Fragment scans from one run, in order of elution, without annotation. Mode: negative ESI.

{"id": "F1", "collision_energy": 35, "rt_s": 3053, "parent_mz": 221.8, "productMz": [203.8,176.8,186.0,178.0,163.8,156.0,163.1,222.1], "ab": [100,8,6,4,4,3,3,2]}

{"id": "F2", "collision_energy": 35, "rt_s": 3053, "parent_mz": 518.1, "productMz": [500.2,482.0,472.1,509.0,496.1,446.7,474.4,261.0,449.7,443.8,329.2,392.1,430.5,381.5,501.2,459.9,455.2], "ab": [100,92,69,60,52,38,25,20,15,14,11,10,7,7,6,6,3]}

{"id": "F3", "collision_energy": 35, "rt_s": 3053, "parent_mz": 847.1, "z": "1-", "productMz": [813.9,816.1,800.3,784.7,802.6,797.1,581.1,794.8,656.7,779.0,829.0], "ab": [100,81,35,33,33,32,30,22,22,14,8]}

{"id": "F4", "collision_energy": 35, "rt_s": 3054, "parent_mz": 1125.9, "productMz": [1081.7,1058.4,1093.9,1118.1], "ab": [100,78,73,36]}

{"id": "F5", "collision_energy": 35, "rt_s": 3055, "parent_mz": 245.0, "productMz": [180.9,227.0], "ab": [100,3]}

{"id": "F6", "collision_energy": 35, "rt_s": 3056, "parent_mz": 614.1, "productMz": [592.1,567.8,606.9,606.2,569.6,600.1,545.7,599.5,504.1,469.1,519.2,595.7,526.6,597.3,421.3,550.2,577.6], "ab": [100,59,56,47,43,29,26,25,25,22,21,19,16,13,9,9,9]}

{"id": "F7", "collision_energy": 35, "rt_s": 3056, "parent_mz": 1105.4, "productMz": [1041.7,1078.1], "ab": [100,39]}

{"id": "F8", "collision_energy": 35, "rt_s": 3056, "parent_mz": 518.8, "productMz": [455.2,482.2,509.4,501.1,472.2,383.3,473.4,431.1,456.2,481.3,475.5,345.2,511.1,480.5,474.0,491.6,423.4,447.6,275.2,515.3,518.9,406.9], "ab": [100,70,58,52,39,37,32,31,26,25,24,21,20,17,17,11,10,9,6,6,5,5]}

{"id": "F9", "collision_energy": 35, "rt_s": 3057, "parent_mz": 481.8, "productMz": [462.5,435.2,473.5,436.2,464.1,446.1,413.2,437.1,341.2,437.8,334.3,280.9,442.9,421.3,463.4,206.0,461.4,407.0,311.4,366.1,168.9,472.5], "ab": [100,99,87,58,58,52,42,39,34,34,31,27,26,24,24,24,22,21,18,17,15,14]}

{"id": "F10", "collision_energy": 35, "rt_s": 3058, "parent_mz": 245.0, "productMz": [181.0,227.2,200.9], "ab": [100,6,3]}

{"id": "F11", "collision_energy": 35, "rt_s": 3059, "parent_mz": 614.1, "productMz": [595.6,568.0,558.6,582.6,470.1,597.0,345.1,587.2,604.4,523.5,263.9,496.7,577.9,551.5,571.2,499.9,472.5,570.2,540.4,506.7], "ab": [100,71,48,41,40,30,25,24,18,14,10,10,9,9,8,8,7,6,5,5]}

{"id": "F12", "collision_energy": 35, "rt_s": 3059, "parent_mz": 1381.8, "productMz": [1234.2,1363.0], "ab": [100,55]}

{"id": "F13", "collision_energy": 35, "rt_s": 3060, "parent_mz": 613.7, "productMz": [595.0,596.7,568.1,573.4,545.0,523.7,577.9,486.8,513.5,541.1,566.8,517.1,511.2,527.8,549.4,470.8,595.7,394.0,584.1,413.2,570.1,311.3], "ab": [100,47,45,33,32,31,30,29,28,23,21,18,15,13,12,11,11,9,8,7,6,6]}

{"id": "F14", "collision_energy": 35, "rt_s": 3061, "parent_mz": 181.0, "productMz": [137.0,162.4,153.0,112.9,141.0,74.9,163.9,125.9,82.9,163.1], "ab": [100,10,8,7,7,5,4,4,3,2]}

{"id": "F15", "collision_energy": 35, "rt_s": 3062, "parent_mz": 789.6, "productMz": [697.2,743.3,643.8,681.2,486.1,704.6,744.8,779.9,746.2,725.1,727.7,772.2,761.4,281.0], "ab": [100,74,62,45,45,44,44,41,23,23,20,15,12,10]}

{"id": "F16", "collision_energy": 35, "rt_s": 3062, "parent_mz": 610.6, "productMz": [564.6,593.1,610.7,591.6,566.2,587.6,554.6,546.3,572.8,536.1,584.0,600.9,552.9,594.0,574.9,494.8,569.2,520.1,547.8,465.2], "ab": [100,96,84,77,58,48,45,38,34,33,31,30,25,23,21,21,14,14,13,9]}

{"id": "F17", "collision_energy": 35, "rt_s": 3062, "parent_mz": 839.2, "productMz": [821.8,766.9,792.8,658.1,680.6,810.6,795.7,831.5,803.0,700.0,656.6,776.7,818.4], "ab": [100,94,94,90,49,39,28,23,22,21,20,17,13]}

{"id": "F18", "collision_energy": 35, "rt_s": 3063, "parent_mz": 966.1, "productMz": [806.1,947.6,910.1,918.7,940.7,948.3,919.8,852.1], "ab": [100,49,37,23,15,9,8,8]}

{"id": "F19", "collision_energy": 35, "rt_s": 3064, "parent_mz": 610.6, "productMz": [592.8,591.2,557.4,568.1,542.3,525.9,565.1,564.5,379.5,468.3,577.1,562.2,530.2,592.0,601.4,535.9,410.9,546.2,567.1,543.0,574.8,514.4], "ab": [100,95,67,51,36,34,33,31,27,26,25,24,23,21,20,17,15,15,15,15,10,8]}

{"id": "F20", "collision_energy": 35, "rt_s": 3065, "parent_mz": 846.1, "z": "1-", "productMz": [800.9,750.8,822.7,809.8,823.5,799.9,782.3,736.0,824.6,726.7], "ab": [100,98,66,22,19,16,15,15,11,10]}

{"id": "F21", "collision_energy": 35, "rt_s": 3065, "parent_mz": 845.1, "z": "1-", "productMz": [822.2,547.5,835.7,827.2,809.5,798.8,617.2,800.6,734.3,823.6,817.9], "ab": [100,90,56,44,40,31,17,15,14,13,7]}

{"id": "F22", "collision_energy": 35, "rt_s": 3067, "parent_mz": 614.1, "productMz": [526.9,401.2,596.3,595.4,613.9,568.7,495.7,522.2,565.7,551.5,597.0,499.8,456.0,588.5,529.9,547.0], "ab": [100,72,67,63,63,42,39,37,33,32,22,20,19,17,13,13]}

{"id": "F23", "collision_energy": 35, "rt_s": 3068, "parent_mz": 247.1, "productMz": [229.1,231.1], "ab": [100,3]}

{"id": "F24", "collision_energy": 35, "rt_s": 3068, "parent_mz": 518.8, "productMz": [482.2,501.2,451.1,473.0,371.0,486.1,404.4,413.9,475.1,290.1,474.3,305.0,446.2,481.2,483.2,455.6,500.1,489.6,425.8,456.4,480.2,495.8], "ab": [100,96,66,54,54,45,32,30,28,27,25,23,21,21,20,18,16,15,13,13,12,11]}

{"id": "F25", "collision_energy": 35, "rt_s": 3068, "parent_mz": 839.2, "productMz": [796.2,807.1,820.7,802.9,797.4,766.6,839.4,661.4,793.4,759.9,792.7], "ab": [100,89,77,68,51,37,28,27,21,18,11]}

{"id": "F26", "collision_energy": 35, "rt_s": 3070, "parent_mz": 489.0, "productMz": [381.2,443.2,466.9,479.2,442.3,413.4,452.2,393.3,451.2,425.1,387.0,461.0,359.2,416.2,424.2,403.4,162.9,287.9,390.0,488.9,421.1,374.8], "ab": [100,13,10,10,9,7,6,6,5,5,4,4,4,4,3,3,3,3,3,3,3,2]}

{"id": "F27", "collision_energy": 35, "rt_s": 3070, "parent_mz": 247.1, "productMz": [229.2,231.1,201.0], "ab": [100,3,2]}

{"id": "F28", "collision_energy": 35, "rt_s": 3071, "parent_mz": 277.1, "productMz": [259.2,231.2,233.1,241.2,215.2,217.3,199.2,234.1,165.0,163.2], "ab": [100,25,22,21,17,7,6,6,5,2]}

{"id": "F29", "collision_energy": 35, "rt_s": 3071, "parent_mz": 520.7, "productMz": [475.1,503.1,502.1,441.0,476.2,430.8,424.3,452.8,484.1,498.1,493.0,497.4,476.9,459.2,485.5,372.4,438.2,386.1,511.7,489.0], "ab": [100,80,75,66,55,43,35,34,23,22,21,18,16,16,16,10,10,9,6,5]}

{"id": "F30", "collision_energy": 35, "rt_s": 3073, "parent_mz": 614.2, "productMz": [595.9,517.9,560.2,568.5,596.8,570.1,595.1,533.4,540.1,271.1,604.7,547.6,552.6,549.9,553.3], "ab": [100,77,55,51,39,32,24,22,13,11,11,8,8,8,6]}

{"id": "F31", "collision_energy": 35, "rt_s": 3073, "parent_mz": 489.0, "productMz": [381.2,470.6,442.7,141.2,443.4,464.9,452.5,311.1,456.5,453.4,460.8,402.8,303.2,401.4], "ab": [100,20,9,8,8,6,4,4,4,3,3,3,3,2]}

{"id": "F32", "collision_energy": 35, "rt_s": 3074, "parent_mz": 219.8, "productMz": [202.0,201.2,175.1,220.0,205.0], "ab": [100,29,7,7,3]}

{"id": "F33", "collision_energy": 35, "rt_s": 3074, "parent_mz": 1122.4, "productMz": [1122.7,1104.1], "ab": [100,45]}

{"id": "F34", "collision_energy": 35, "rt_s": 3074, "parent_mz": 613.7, "productMz": [596.0,613.5,591.7,596.8,515.4,546.4,317.3,421.5,555.6,512.9,570.1,538.7,569.2,511.4,576.9,594.0], "ab": [100,97,55,47,43,36,36,35,35,23,20,14,14,13,11,11]}

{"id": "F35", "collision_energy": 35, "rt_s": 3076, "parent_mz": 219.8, "productMz": [201.9,175.0,201.1,184.0,219.9,205.3,145.0,176.0], "ab": [100,26,25,12,9,3,3,2]}

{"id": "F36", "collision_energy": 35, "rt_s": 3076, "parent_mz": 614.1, "productMz": [591.2,577.9,529.6,517.4,569.5,542.8,518.0,595.6,532.9,598.8,609.6,591.9,498.8,596.6,554.9,578.8], "ab": [100,31,31,29,28,26,25,25,22,17,16,14,13,13,5,4]}

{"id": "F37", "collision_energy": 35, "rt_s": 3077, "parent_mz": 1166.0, "productMz": [1006.0,1148.8,1144.7], "ab": [100,38,8]}

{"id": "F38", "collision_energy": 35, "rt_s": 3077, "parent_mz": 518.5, "productMz": [482.2,500.0,371.3,483.2,471.8,445.0,475.1,500.9,447.2,374.2,457.1,498.5,215.0,510.0,461.5,490.9,273.7,435.3,376.1,473.5,433.9,298.3], "ab": [100,79,71,67,44,41,41,35,33,33,31,28,27,27,21,20,19,16,14,13,12,10]}

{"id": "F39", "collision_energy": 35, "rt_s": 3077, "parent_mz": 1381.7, "productMz": [1298.9], "ab": [100]}

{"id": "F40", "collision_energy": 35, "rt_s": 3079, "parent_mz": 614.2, "productMz": [568.2,595.9,604.5,606.1,596.5,592.0,570.2,584.9,444.1,552.1,505.0,541.5,542.5,571.8,540.1,613.9], "ab": [100,79,56,48,42,40,37,36,34,18,17,16,14,11,10,5]}

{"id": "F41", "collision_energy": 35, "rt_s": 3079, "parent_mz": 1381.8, "productMz": [1375.1], "ab": [100]}

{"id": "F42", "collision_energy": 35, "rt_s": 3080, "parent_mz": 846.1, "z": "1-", "productMz": [836.7,743.4,799.5,830.6,829.0,783.5,515.9,820.5,627.1,777.9], "ab": [100,97,59,51,40,33,23,12,10,9]}

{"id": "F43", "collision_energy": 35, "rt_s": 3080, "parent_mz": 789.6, "productMz": [720.8,763.6,780.8,770.9,746.5,608.1,651.5,666.4,744.1,771.9,767.2], "ab": [100,94,63,59,46,31,28,25,25,21,18]}

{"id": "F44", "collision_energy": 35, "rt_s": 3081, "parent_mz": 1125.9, "productMz": [1110.6,1108.6,1107.2], "ab": [100,65,36]}

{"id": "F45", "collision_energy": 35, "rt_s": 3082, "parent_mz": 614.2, "productMz": [570.5,595.8,604.4,598.9,522.4,473.0,510.2,293.4,586.8,573.0,568.5,526.7,477.8,614.0,420.4,587.4,569.1], "ab": [100,69,44,38,29,26,22,19,14,14,10,7,7,6,6,6,6]}

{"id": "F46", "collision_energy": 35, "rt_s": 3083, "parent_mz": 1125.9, "productMz": [1094.6,1069.5,1083.8,1087.6], "ab": [100,57,29,21]}

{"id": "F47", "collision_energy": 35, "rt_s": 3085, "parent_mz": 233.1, "productMz": [215.1,217.1], "ab": [100,4]}

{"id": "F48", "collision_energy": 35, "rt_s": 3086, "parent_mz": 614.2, "productMz": [562.9,604.8,578.2,590.5,550.7,594.7,576.5,567.7,612.6,466.3,525.5,545.6,570.5,605.5,593.8,614.1,596.7,541.0,435.6,577.3,529.0], "ab": [100,92,75,48,48,38,37,36,35,33,31,31,29,25,21,20,13,11,10,8,6]}

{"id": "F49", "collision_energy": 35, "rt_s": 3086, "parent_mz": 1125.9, "productMz": [1079.2,1096.2], "ab": [100,58]}

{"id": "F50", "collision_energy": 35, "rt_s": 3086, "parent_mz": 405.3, "productMz": [359.2,341.4,387.2,369.6,395.9,360.2,362.0,361.1,367.0,327.4,349.8,337.2,389.5,348.9,215.0], "ab": [100,25,17,13,5,5,5,4,3,3,2,2,2,2,2]}

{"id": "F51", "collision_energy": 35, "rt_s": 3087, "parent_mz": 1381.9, "productMz": [1374.7,1329.3,1292.5], "ab": [100,39,28]}

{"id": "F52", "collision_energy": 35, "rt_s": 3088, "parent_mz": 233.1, "productMz": [215.2,217.2], "ab": [100,2]}

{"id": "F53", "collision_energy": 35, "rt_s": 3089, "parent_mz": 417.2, "productMz": [399.3,371.1,400.1,380.1,353.1,382.1,395.0,373.4,354.0,349.2,355.2,397.0,371.9,360.1,398.7,380.9,272.1,329.1,331.1,335.0,304.4,332.8], "ab": [100,95,68,61,57,38,38,28,27,27,20,20,19,19,18,17,17,16,14,14,12,12]}

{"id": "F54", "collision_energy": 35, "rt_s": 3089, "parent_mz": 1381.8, "productMz": [1364.0,1382.1,1319.9], "ab": [100,72,62]}

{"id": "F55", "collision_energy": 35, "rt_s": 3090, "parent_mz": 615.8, "productMz": [548.4,597.8,445.2,559.7,541.2,588.2,500.1,518.8,592.5,572.4,499.2,569.4,598.8,338.2,570.2,615.5,528.5,568.6,595.5,606.4], "ab": [100,83,65,59,51,47,46,43,42,41,38,29,29,28,19,18,15,12,9,8]}

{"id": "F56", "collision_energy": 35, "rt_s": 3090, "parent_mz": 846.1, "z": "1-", "productMz": [828.8,778.6,813.6,825.0,830.8,801.1], "ab": [100,73,63,56,55,53]}

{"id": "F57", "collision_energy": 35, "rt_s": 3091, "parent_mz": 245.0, "productMz": [180.9,227.2], "ab": [100,3]}

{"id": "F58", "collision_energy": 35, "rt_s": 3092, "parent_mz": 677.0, "productMz": [658.7,676.8,633.1,631.1,614.9,640.7,659.7,578.8,356.5,604.8,621.9,587.6,566.5], "ab": [100,61,60,37,34,32,27,23,22,21,19,8,7]}

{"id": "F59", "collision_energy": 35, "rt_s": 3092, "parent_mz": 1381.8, "productMz": [1201.0], "ab": [100]}

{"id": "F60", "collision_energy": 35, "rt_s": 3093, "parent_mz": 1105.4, "productMz": [1060.6,1037.6,1098.9,1033.2,1087.2,1086.6,1022.6,1052.6], "ab": [100,74,57,54,53,20,20,16]}

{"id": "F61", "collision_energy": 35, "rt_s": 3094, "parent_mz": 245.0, "productMz": [181.0,227.2,201.0,185.3], "ab": [100,6,4,3]}

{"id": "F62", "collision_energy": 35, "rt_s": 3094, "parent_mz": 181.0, "productMz": [137.0,113.0,163.1,105.0,141.1,151.0,153.1,164.2,109.8,139.3], "ab": [100,32,18,16,12,11,10,9,7,4]}

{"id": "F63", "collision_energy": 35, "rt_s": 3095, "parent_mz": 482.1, "productMz": [437.7,435.3,447.7,430.9,465.1,473.3,463.2,445.7,205.1,437.0,421.4,464.0,335.4,445.0,356.2,386.3,365.1,290.1,337.2,397.3,436.2,385.2], "ab": [100,90,82,77,69,63,62,53,47,45,41,35,32,31,29,29,26,25,24,20,18,16]}

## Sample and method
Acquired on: LTQ-FT (Thermo Fisher Scientific)
This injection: blank or medium control
Title: LC-MS analysis of parsley
